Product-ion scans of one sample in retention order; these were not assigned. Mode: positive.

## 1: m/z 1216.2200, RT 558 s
226.944:11.3
336.928:7.9
627.544:6.5
751.520:13.0
782.582:7.0
808.571:5.7
810.471:11.4
810.598:100.0
811.595:37.0
812.597:10.2
878.584:15.2
879.578:6.8
1213.763:6.0
1216.213:53.6

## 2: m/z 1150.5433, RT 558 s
146.980:10.0
226.956:8.2
627.552:5.9
749.502:5.9
751.532:12.4
808.573:14.5
809.573:7.0
810.427:9.0
810.598:100.0
811.610:48.9
812.558:5.8
812.601:5.8
878.593:13.1
879.592:8.1

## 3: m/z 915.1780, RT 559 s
146.983:7.8
200.927:2.0
200.956:7.8
226.953:9.7
336.927:4.1
404.914:2.0
472.902:2.8
627.510:2.2
751.523:3.2
782.546:2.7
810.528:2.0
810.589:5.2
811.588:2.2
915.176:100.0

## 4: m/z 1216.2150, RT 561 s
146.982:10.8
226.949:10.0
472.909:9.4
627.529:9.2
751.526:17.0
808.582:9.8
810.400:13.2
810.593:100.0
811.605:41.7
812.564:14.6
812.617:14.6
878.567:14.8
879.567:13.0
1216.212:66.2

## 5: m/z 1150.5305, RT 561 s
184.070:6.3
226.953:14.1
627.534:10.3
751.529:18.6
752.507:12.6
808.581:11.9
810.449:7.4
810.599:100.0
811.520:8.9
811.608:46.3
812.599:11.4
878.583:19.7
879.542:6.2
879.597:18.9

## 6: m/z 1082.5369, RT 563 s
146.981:27.6
184.075:7.5
200.943:7.0
226.951:16.7
270.972:8.0
540.894:7.3
627.539:13.0
751.508:27.3
752.523:7.4
808.580:11.5
810.442:10.9
810.594:100.0
811.603:65.8
812.592:15.2

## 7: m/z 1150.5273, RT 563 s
226.956:13.9
430.918:7.9
627.530:10.7
751.508:17.4
752.536:8.0
808.587:14.6
810.442:7.3
810.592:100.0
811.498:6.8
811.601:46.9
812.615:10.5
878.528:11.5
878.590:19.3
879.589:10.2

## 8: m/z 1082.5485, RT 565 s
146.981:14.3
226.947:9.5
404.906:5.9
472.903:5.9
627.516:13.2
751.517:20.3
752.533:10.9
808.522:8.9
808.572:9.1
809.592:7.6
810.595:100.0
811.603:39.7
812.610:11.3
878.589:9.3

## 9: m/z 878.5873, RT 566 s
146.982:91.8
200.948:12.7
226.953:12.2
336.927:8.9
605.544:18.2
606.544:11.3
627.532:46.5
628.536:20.2
751.524:54.9
752.515:19.7
808.573:10.0
810.600:100.0
811.593:47.5
812.604:14.4

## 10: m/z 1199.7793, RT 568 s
226.954:2.4
429.868:1.7
563.250:1.8
751.470:1.9
751.529:2.4
808.575:2.3
810.497:1.9
810.596:5.9
811.617:5.6
1133.220:1.7
1197.611:1.8
1197.702:6.4
1197.766:9.8
1199.784:100.0

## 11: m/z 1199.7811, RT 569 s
146.988:1.3
362.934:1.5
418.807:1.3
751.453:1.3
810.430:1.3
810.606:6.6
811.566:2.9
811.596:3.3
812.614:2.1
921.606:1.7
1197.685:1.8
1197.740:2.1
1197.784:1.9
1199.781:100.0

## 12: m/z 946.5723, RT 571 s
146.982:81.1
200.951:17.7
336.924:9.4
605.555:10.8
606.549:7.7
627.531:31.1
628.536:25.7
751.518:50.4
752.529:20.5
810.599:100.0
811.553:27.3
811.609:48.0
812.535:8.8
813.600:8.9

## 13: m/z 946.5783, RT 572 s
146.982:52.5
200.955:12.9
226.953:13.0
336.926:15.9
605.557:12.5
606.555:8.1
627.529:30.7
628.542:14.9
751.534:41.2
752.514:13.6
808.578:7.4
810.601:100.0
811.598:40.8
812.604:9.3

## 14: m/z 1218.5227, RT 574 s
226.956:23.6
270.974:10.8
676.852:9.4
751.522:17.1
808.592:8.7
810.602:100.0
811.475:11.9
811.595:56.9
812.592:19.8
878.573:23.7
879.586:10.6
1215.207:14.1
1216.152:11.5
1216.212:22.1

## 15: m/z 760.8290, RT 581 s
158.964:9.7
184.016:2.8
184.073:100.0
185.079:9.1
200.952:2.7
216.921:14.3
218.922:8.2
226.950:50.8
284.905:2.4
352.896:5.9
420.885:7.1
690.625:2.5
757.536:2.6
758.593:2.7

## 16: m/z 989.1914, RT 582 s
146.980:22.5
158.966:9.4
200.955:14.6
226.950:29.9
336.926:10.4
352.890:13.4
362.926:9.3
430.916:14.8
446.875:9.1
490.864:9.8
627.521:11.1
751.514:12.7
810.593:16.8
989.189:100.0

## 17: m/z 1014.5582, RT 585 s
146.981:44.9
200.955:18.1
226.951:31.0
336.917:9.6
472.919:8.5
627.528:26.7
628.532:8.0
751.527:35.0
752.515:13.5
810.596:100.0
811.508:12.9
811.600:51.9
812.598:11.8
878.579:8.1

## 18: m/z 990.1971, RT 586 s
146.979:16.5
226.918:18.0
226.950:38.1
294.943:11.3
336.936:10.2
362.910:13.0
446.895:14.1
448.953:11.7
582.858:11.5
782.546:14.7
784.568:10.3
810.571:15.1
811.582:12.4
990.198:100.0

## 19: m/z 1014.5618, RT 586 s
146.983:23.7
200.952:9.5
226.952:19.7
270.978:10.1
336.922:7.6
430.905:7.5
627.468:6.2
627.520:15.6
628.543:9.0
751.511:22.5
752.532:10.2
808.581:9.7
810.600:100.0
811.599:46.8

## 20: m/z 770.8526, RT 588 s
97.104:3.2
158.960:6.8
184.071:11.5
216.920:4.1
226.950:100.0
227.926:2.9
227.948:3.6
294.937:7.9
336.926:2.9
362.925:14.4
394.883:3.7
430.860:5.0
430.915:6.2
498.886:3.2

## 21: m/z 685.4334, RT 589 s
685.238:1.8
685.434:100.0

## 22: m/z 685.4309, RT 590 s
685.431:100.0

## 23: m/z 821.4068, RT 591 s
146.982:4.7
162.105:2.7
184.069:4.8
200.945:3.7
218.914:4.0
226.951:14.5
342.864:2.7
352.892:3.4
685.430:100.0
686.310:3.5
686.437:48.8
687.402:5.6
687.442:9.1
726.460:3.2

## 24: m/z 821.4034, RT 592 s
158.962:7.2
200.953:15.6
216.924:12.4
218.916:5.8
226.951:35.1
352.895:11.4
362.916:5.5
412.838:4.9
559.520:5.3
685.427:100.0
686.320:4.6
686.351:6.3
686.442:37.3
687.438:7.1

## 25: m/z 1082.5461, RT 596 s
146.969:11.7
218.923:12.2
226.952:43.7
362.924:18.0
404.902:12.1
421.232:40.1
472.900:13.4
627.545:14.8
751.493:17.7
752.532:12.1
808.602:14.8
810.598:100.0
811.597:66.8
812.604:14.3

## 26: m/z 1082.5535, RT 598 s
146.983:12.5
158.965:12.7
226.951:40.5
421.233:9.4
472.903:15.0
628.521:9.9
751.530:25.9
752.530:19.7
808.578:9.8
810.504:18.3
810.594:100.0
811.597:57.7
812.584:10.9
878.593:21.6

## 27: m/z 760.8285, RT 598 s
101.078:5.7
158.962:22.8
184.074:100.0
186.074:5.3
200.954:8.3
216.919:30.8
218.917:6.2
218.992:5.1
226.898:6.0
226.951:66.2
270.986:5.8
352.895:5.7
354.867:5.7
362.932:6.7

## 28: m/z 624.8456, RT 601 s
158.962:28.3
200.955:19.4
216.921:36.8
218.920:7.8
226.951:54.6
311.296:9.3
312.304:5.9
340.352:24.3
455.990:6.5
477.989:7.0
539.963:9.7
539.996:17.5
622.030:100.0
623.038:22.2

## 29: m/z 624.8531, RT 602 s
158.960:16.3
200.955:11.1
216.923:29.8
218.923:11.5
226.952:65.4
311.297:6.7
341.353:5.8
455.990:5.3
540.012:12.8
558.012:10.3
559.006:5.5
622.028:100.0
622.989:7.9
623.030:21.7

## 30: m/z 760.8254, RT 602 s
134.993:3.6
158.965:20.4
184.073:100.0
200.954:7.2
216.921:27.2
218.912:4.2
226.952:65.3
227.944:3.4
284.927:4.1
352.889:8.5
353.906:3.5
354.883:4.2
420.882:4.0
422.876:4.3

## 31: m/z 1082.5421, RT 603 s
146.978:13.6
226.950:19.2
336.924:14.2
472.896:10.8
540.900:21.2
605.543:11.3
627.521:16.1
751.528:34.3
752.543:21.9
808.581:16.0
809.583:12.6
810.594:100.0
811.608:54.4
812.591:17.5

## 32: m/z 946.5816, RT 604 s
146.983:58.7
200.951:20.2
226.953:16.8
336.923:12.8
404.917:15.2
627.533:26.5
628.519:14.6
751.528:29.1
752.528:15.9
808.599:13.5
810.603:100.0
811.532:12.6
811.598:34.1
812.604:17.1

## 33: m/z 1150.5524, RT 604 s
146.971:12.6
226.949:38.1
336.923:14.3
404.889:11.9
540.885:13.1
628.548:10.4
751.541:12.1
808.587:15.8
810.492:10.7
810.602:100.0
811.608:49.4
812.628:13.1
878.593:9.6
879.592:15.1

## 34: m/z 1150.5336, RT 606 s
158.963:10.5
226.953:31.7
336.937:12.6
430.893:9.1
472.912:8.9
498.885:12.2
751.531:10.6
810.343:10.0
810.597:100.0
811.604:32.3
812.544:14.1
812.601:13.1
878.570:13.1
878.614:10.0

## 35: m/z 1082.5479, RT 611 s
146.983:39.2
158.966:11.4
226.951:31.5
336.928:10.6
404.916:9.1
627.540:9.1
751.512:16.0
752.486:9.5
810.599:100.0
811.510:11.2
811.607:40.8
812.599:10.7
812.623:13.4
878.595:9.4

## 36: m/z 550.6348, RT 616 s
135.001:7.2
208.894:5.2
343.199:5.9
413.261:7.8
548.622:6.1
550.627:100.0

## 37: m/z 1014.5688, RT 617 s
146.982:22.1
200.952:15.6
226.950:40.3
336.926:9.2
404.919:16.7
472.904:9.8
605.565:11.6
627.536:16.4
751.530:32.1
752.534:19.2
808.567:10.9
810.599:100.0
811.606:44.8
812.586:20.0

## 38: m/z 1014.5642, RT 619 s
146.984:19.1
226.953:43.6
336.929:18.8
404.919:11.3
430.925:11.5
472.905:15.8
540.894:10.8
627.524:20.3
751.526:47.7
752.497:10.7
752.557:9.6
810.605:100.0
811.606:41.9
812.631:12.5

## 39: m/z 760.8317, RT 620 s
135.006:8.5
158.967:10.2
184.075:100.0
185.078:15.5
200.954:21.0
216.926:42.1
217.938:6.9
218.915:9.1
226.951:75.4
294.942:8.1
352.901:19.2
354.911:8.1
362.917:9.9
430.911:8.2

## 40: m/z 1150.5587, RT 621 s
158.966:8.1
200.955:9.6
226.952:38.5
362.937:12.9
608.879:13.2
627.526:10.9
685.456:8.3
751.477:11.5
751.525:14.3
810.605:100.0
811.494:12.5
811.601:49.0
812.619:15.2
878.599:11.1

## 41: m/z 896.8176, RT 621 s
146.987:10.7
200.950:7.8
216.923:25.1
218.916:9.1
226.951:100.0
294.940:12.4
352.903:20.2
354.895:9.9
362.930:26.9
420.887:23.0
430.922:17.8
488.874:11.6
556.883:7.9
811.556:8.0

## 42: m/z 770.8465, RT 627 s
158.964:10.1
184.078:2.9
200.952:2.8
216.934:1.7
226.870:1.7
226.952:100.0
227.954:5.1
270.974:2.1
294.933:9.7
336.936:2.0
362.925:22.8
427.128:1.6
430.913:5.1
498.901:2.1

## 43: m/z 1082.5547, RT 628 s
146.983:21.9
158.966:19.4
200.953:18.3
226.947:53.3
362.918:15.5
498.895:12.0
676.863:11.6
751.515:20.2
752.427:11.0
752.526:27.3
810.598:100.0
811.596:63.8
812.574:12.0
812.613:18.4

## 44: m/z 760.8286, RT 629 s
158.964:11.1
184.073:100.0
184.962:3.8
200.947:4.6
216.922:24.3
218.918:9.0
226.950:78.3
270.987:5.5
286.916:4.0
294.942:6.6
352.891:13.2
353.069:4.8
362.930:4.5
420.870:10.0

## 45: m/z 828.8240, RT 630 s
158.968:11.4
200.948:7.9
216.919:31.2
218.905:8.2
226.952:100.0
270.966:12.0
284.919:8.0
294.923:11.7
352.869:7.8
352.897:19.9
354.893:9.8
362.912:16.4
420.877:27.9
422.905:9.2

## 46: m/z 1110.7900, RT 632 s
146.979:11.3
226.921:14.3
226.952:100.0
294.939:17.0
362.920:43.8
430.849:13.3
430.913:43.6
498.896:32.9
540.902:8.7
566.880:26.2
634.852:8.7
810.595:20.7
811.599:25.7
836.599:8.6

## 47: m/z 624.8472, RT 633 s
158.964:18.8
200.952:9.7
216.926:21.6
218.922:11.0
226.947:44.2
311.306:7.3
340.343:5.9
343.229:5.5
393.967:6.3
475.994:6.7
539.942:5.5
539.998:19.0
622.029:100.0
623.030:15.8

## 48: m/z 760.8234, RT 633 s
135.001:10.0
158.962:26.4
184.072:100.0
185.069:7.9
200.958:8.3
216.921:30.5
218.919:9.8
226.915:8.6
226.951:86.6
227.955:6.1
270.980:8.7
284.905:8.0
336.927:11.3
352.898:17.5

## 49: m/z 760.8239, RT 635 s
125.003:8.1
135.003:6.6
158.967:14.5
184.044:16.4
184.074:100.0
185.077:9.6
200.950:16.4
216.919:52.5
218.916:7.9
226.951:78.0
294.940:10.6
352.892:16.0
362.925:6.6
488.862:7.5

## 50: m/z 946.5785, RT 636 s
146.982:93.1
200.953:23.9
226.951:64.6
270.968:15.1
336.927:41.4
404.913:21.4
472.910:14.6
605.555:14.6
627.519:25.3
751.519:34.0
752.533:23.7
810.588:100.0
811.598:47.5
812.609:26.3

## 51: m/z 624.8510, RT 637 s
158.965:18.2
200.952:25.2
216.922:27.5
218.920:14.0
226.909:7.6
226.947:38.0
227.957:9.5
340.349:10.1
413.979:8.7
415.974:8.1
477.982:7.7
540.004:13.6
622.025:100.0
623.018:27.3

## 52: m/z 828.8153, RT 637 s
158.962:18.4
200.945:17.1
216.925:38.9
218.926:14.9
226.948:100.0
270.970:13.7
284.918:11.8
294.926:7.9
352.886:13.9
362.930:15.3
420.877:11.0
430.901:12.5
437.210:9.9
488.874:16.4

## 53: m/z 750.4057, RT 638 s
135.003:5.7
158.963:5.3
200.953:3.9
216.923:6.5
218.910:2.8
226.949:9.8
270.975:6.1
693.353:3.6
709.377:100.0
710.260:4.2
710.381:39.5
711.260:5.4
711.379:47.7
712.375:21.5

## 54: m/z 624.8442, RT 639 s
158.960:31.8
200.956:7.7
216.920:41.3
217.012:6.8
218.918:9.6
226.909:5.1
226.950:38.6
311.290:5.4
455.967:6.3
477.981:6.9
540.003:17.1
621.923:5.0
622.029:100.0
623.031:17.9

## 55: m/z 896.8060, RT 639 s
146.969:9.2
146.986:10.8
158.967:18.4
200.948:10.8
216.920:26.0
218.918:13.3
226.952:100.0
336.930:10.7
352.890:23.9
362.925:18.8
420.881:23.0
430.921:15.4
488.855:10.3
810.550:10.7

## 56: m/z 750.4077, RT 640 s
135.003:5.1
158.960:4.0
200.953:4.4
216.925:6.7
226.954:11.9
270.977:9.3
693.345:5.8
709.258:7.9
709.382:100.0
710.380:54.7
711.254:5.3
711.382:50.2
712.380:11.4
713.391:5.2

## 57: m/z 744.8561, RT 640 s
135.003:14.8
158.964:4.7
162.015:4.0
200.954:100.0
226.927:9.5
226.955:12.8
268.937:7.9
270.980:17.0
336.922:22.7
338.977:4.3
345.746:3.8
404.901:4.5
472.852:5.9
474.931:4.0

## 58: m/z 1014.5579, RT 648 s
146.979:15.6
200.951:15.1
226.951:33.2
270.976:15.0
336.923:16.7
404.920:12.2
627.524:12.4
751.467:14.0
751.523:19.5
752.534:13.2
810.519:12.4
810.597:100.0
811.599:38.1
812.587:16.0

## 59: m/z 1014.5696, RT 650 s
146.980:37.8
200.953:15.7
226.950:33.2
270.983:16.4
336.922:22.1
404.907:11.7
472.875:11.8
472.907:16.5
627.533:19.6
751.527:20.0
810.462:17.5
810.599:100.0
811.604:45.7
812.607:13.1

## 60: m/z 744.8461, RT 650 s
135.001:9.8
158.962:19.0
200.954:100.0
202.987:7.1
216.919:5.3
226.920:5.7
226.950:16.4
268.938:5.5
270.976:42.0
336.879:6.3
336.927:43.0
404.912:13.8
406.966:5.4
472.896:7.1

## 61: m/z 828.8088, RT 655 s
146.986:8.7
158.963:21.8
200.945:17.6
216.918:15.3
218.916:24.0
226.952:100.0
227.944:15.6
270.977:13.0
294.935:7.8
352.885:10.3
354.889:9.5
362.934:12.3
420.881:12.3
430.914:12.1

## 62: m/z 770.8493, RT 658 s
110.071:1.1
158.965:16.9
162.040:1.5
184.077:2.1
200.947:1.5
226.889:3.9
226.951:100.0
227.959:3.9
268.930:1.0
294.933:7.3
362.925:15.1
363.933:1.3
430.916:5.3
498.895:1.4

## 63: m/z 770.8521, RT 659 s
135.003:1.5
158.964:17.7
226.870:2.5
226.952:100.0
227.927:1.2
227.958:5.6
256.963:1.2
294.933:10.3
362.839:1.8
362.877:1.5
362.922:14.9
430.919:8.1
431.927:1.7
498.898:2.6

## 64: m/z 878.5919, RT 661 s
146.983:100.0
200.956:27.0
226.950:43.9
270.975:26.4
336.924:28.1
606.549:13.0
627.527:48.0
628.543:33.7
751.519:47.5
752.513:16.7
808.588:13.9
810.599:99.8
811.607:46.3
812.609:15.4

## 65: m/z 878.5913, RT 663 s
146.980:63.7
200.951:22.2
226.950:26.7
270.974:16.4
336.916:12.9
404.911:20.6
605.536:14.3
627.529:46.9
628.491:13.1
628.540:15.9
751.519:53.2
752.535:20.3
810.592:100.0
811.591:38.7

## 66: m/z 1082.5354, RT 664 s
226.949:23.4
270.981:21.2
336.923:12.7
430.908:18.1
474.932:12.9
540.896:12.7
610.924:12.9
627.529:11.6
751.523:26.7
752.539:16.9
808.576:12.6
810.594:100.0
811.614:42.0
812.621:11.6

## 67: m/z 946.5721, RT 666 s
146.983:75.3
200.946:18.1
226.951:51.1
270.977:24.3
336.925:31.6
362.917:16.4
404.914:13.0
472.889:13.6
627.540:27.0
751.525:50.4
752.529:23.3
810.599:100.0
811.589:50.8
812.610:18.4

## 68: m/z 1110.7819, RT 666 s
226.951:91.9
270.973:9.0
294.937:21.3
362.874:10.3
362.924:71.1
430.916:100.0
498.898:27.6
566.856:14.6
566.900:29.3
567.899:7.5
634.869:23.3
702.817:11.2
770.854:8.9
810.597:26.3

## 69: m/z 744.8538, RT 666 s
135.002:27.2
158.965:10.0
200.905:6.8
200.953:100.0
226.951:54.5
268.936:6.5
269.985:7.1
270.972:44.6
294.935:7.6
295.948:6.7
336.925:28.5
406.956:7.9
407.025:7.6
474.937:10.6

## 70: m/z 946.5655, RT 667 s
146.981:80.6
200.947:39.1
226.952:48.1
270.972:29.7
336.920:30.8
472.900:15.6
627.533:39.1
628.536:17.8
751.520:57.8
752.493:18.7
808.552:15.1
810.593:100.0
811.595:55.6
812.587:16.4

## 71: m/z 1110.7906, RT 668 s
158.961:16.5
226.949:100.0
294.940:20.5
362.928:64.8
430.907:83.7
431.910:14.3
498.891:57.2
499.885:11.5
566.886:35.4
634.875:26.2
702.872:22.6
810.586:20.9
810.625:15.5
838.824:11.1

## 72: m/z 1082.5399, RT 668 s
146.979:16.0
158.965:15.6
226.951:44.5
270.976:16.4
362.924:22.4
430.903:18.2
540.888:12.1
608.867:16.8
751.521:32.4
752.504:14.0
810.600:100.0
811.603:55.3
812.604:20.9
878.582:12.9

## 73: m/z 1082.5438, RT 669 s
146.981:21.1
158.966:11.6
226.948:56.0
336.925:10.2
404.892:11.6
472.906:15.8
540.899:19.3
751.534:19.3
752.527:12.8
808.555:11.4
810.493:18.4
810.600:100.0
811.597:59.1
812.595:16.7

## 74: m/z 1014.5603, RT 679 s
146.977:27.4
226.953:36.6
270.969:16.6
362.927:10.2
430.912:11.6
474.935:11.4
540.893:10.0
627.529:20.9
751.526:23.6
752.528:15.8
808.589:12.1
810.601:100.0
811.596:46.8
879.582:11.5

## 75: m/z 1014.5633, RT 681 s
146.981:44.9
200.952:24.3
226.948:32.6
270.976:18.9
430.905:20.5
627.523:13.5
628.521:16.5
751.526:38.0
752.517:20.8
808.567:13.6
810.597:100.0
811.593:44.0
812.557:15.5
812.618:15.4

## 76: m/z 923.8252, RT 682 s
146.983:12.1
158.947:7.1
158.968:11.3
226.952:100.0
243.947:8.0
270.986:10.9
294.943:21.8
311.002:6.4
362.884:9.8
362.924:21.0
379.916:9.0
430.899:21.1
447.899:12.1
810.588:10.4

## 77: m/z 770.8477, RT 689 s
158.938:4.4
158.964:13.6
184.068:1.1
200.949:1.4
226.950:100.0
227.951:3.2
228.956:1.3
294.939:5.8
295.945:1.3
362.924:15.8
364.922:1.3
430.913:7.8
432.984:1.1
498.877:1.6

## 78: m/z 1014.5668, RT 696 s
146.980:17.5
200.951:14.3
226.950:48.1
270.970:18.0
336.927:17.2
362.915:10.4
430.912:22.9
498.907:10.4
627.525:17.2
751.524:33.0
810.504:24.0
810.603:100.0
811.600:42.3
812.612:14.8

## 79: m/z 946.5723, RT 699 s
146.980:52.4
200.949:20.6
226.949:30.4
270.976:20.4
336.927:24.7
430.912:13.3
472.898:13.3
627.535:22.6
628.559:13.7
751.525:45.0
752.526:17.5
808.609:13.7
810.594:100.0
811.613:45.6

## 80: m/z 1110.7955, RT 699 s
226.951:58.5
294.937:25.4
362.913:78.1
430.909:100.0
498.832:11.0
498.887:33.2
498.905:34.3
566.866:20.8
566.895:36.7
634.838:11.5
634.881:17.8
702.849:15.4
770.843:11.1
810.616:10.2

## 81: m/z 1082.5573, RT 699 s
146.984:8.9
226.954:36.3
270.974:14.3
336.926:13.9
406.953:8.7
472.899:11.4
474.938:9.3
610.916:8.8
627.528:9.5
751.532:15.9
810.601:100.0
811.518:17.6
811.607:32.2
812.609:20.2

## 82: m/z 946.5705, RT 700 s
146.982:80.6
226.949:62.5
336.928:18.9
362.928:14.2
404.912:18.2
430.908:17.6
472.906:15.9
605.549:24.0
627.537:49.5
628.539:16.6
751.538:39.6
808.564:20.7
810.599:100.0
811.606:50.3

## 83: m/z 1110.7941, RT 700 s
158.969:15.1
226.954:100.0
362.925:52.9
430.841:8.3
430.913:85.0
498.843:6.7
498.896:34.5
566.816:8.9
566.893:32.9
634.871:23.4
702.865:8.9
810.604:9.1
811.614:8.4
812.613:8.0

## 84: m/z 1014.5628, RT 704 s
146.984:22.7
226.950:60.2
270.979:20.9
336.923:16.9
362.919:24.0
404.920:19.1
406.962:15.2
430.911:16.8
751.518:29.1
752.497:14.6
752.536:20.3
810.600:100.0
811.607:46.9
812.624:16.8

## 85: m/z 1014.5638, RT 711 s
146.981:26.6
158.969:17.8
200.949:15.1
226.949:35.7
362.924:21.8
430.911:13.6
474.897:13.1
627.524:22.4
628.522:17.6
751.517:29.4
808.535:14.6
810.601:100.0
811.595:52.8
812.610:14.6

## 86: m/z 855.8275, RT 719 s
135.010:10.5
158.936:8.0
158.964:10.8
175.033:10.0
200.956:7.9
226.951:100.0
270.973:8.0
294.928:8.4
311.017:10.4
362.923:21.4
378.972:7.5
379.918:10.7
430.908:25.4
447.900:13.9

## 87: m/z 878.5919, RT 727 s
146.983:89.4
200.958:13.2
226.954:36.5
270.969:15.2
336.928:24.7
472.899:10.2
605.554:17.6
627.536:40.6
628.544:15.1
751.530:47.7
752.522:17.7
810.605:100.0
811.599:53.2
812.614:13.3

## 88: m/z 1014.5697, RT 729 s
146.982:43.7
158.964:13.3
226.952:54.8
336.925:20.2
404.902:14.4
472.905:17.7
540.889:15.9
627.534:17.5
751.539:17.7
752.519:17.6
808.589:11.3
810.609:100.0
811.532:13.5
811.608:49.2

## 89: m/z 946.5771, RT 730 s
146.982:56.8
200.950:16.8
226.951:21.5
336.925:24.5
472.887:10.7
605.557:19.3
627.525:28.9
628.537:14.2
751.526:58.1
752.539:18.7
808.576:21.3
810.599:100.0
811.605:61.4
812.597:18.2

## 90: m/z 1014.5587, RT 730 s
146.981:23.0
200.951:30.1
226.953:20.1
336.928:8.1
362.927:8.1
404.908:18.0
627.546:16.3
751.513:30.1
752.514:16.7
810.448:8.2
810.598:100.0
811.609:44.8
812.604:12.0
878.595:8.4

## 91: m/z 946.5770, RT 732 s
146.982:68.4
200.954:13.0
226.952:19.5
336.918:21.4
404.912:11.2
605.555:14.0
627.529:28.9
628.536:17.1
751.525:45.8
752.525:13.6
808.579:9.9
810.603:100.0
811.603:49.5
812.601:15.1

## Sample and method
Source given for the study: animalia
Mass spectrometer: maXis
Preparation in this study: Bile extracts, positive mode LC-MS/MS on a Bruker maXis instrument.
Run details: material: bile; method: positive mode LC-MS/MS, maXis
Dataset: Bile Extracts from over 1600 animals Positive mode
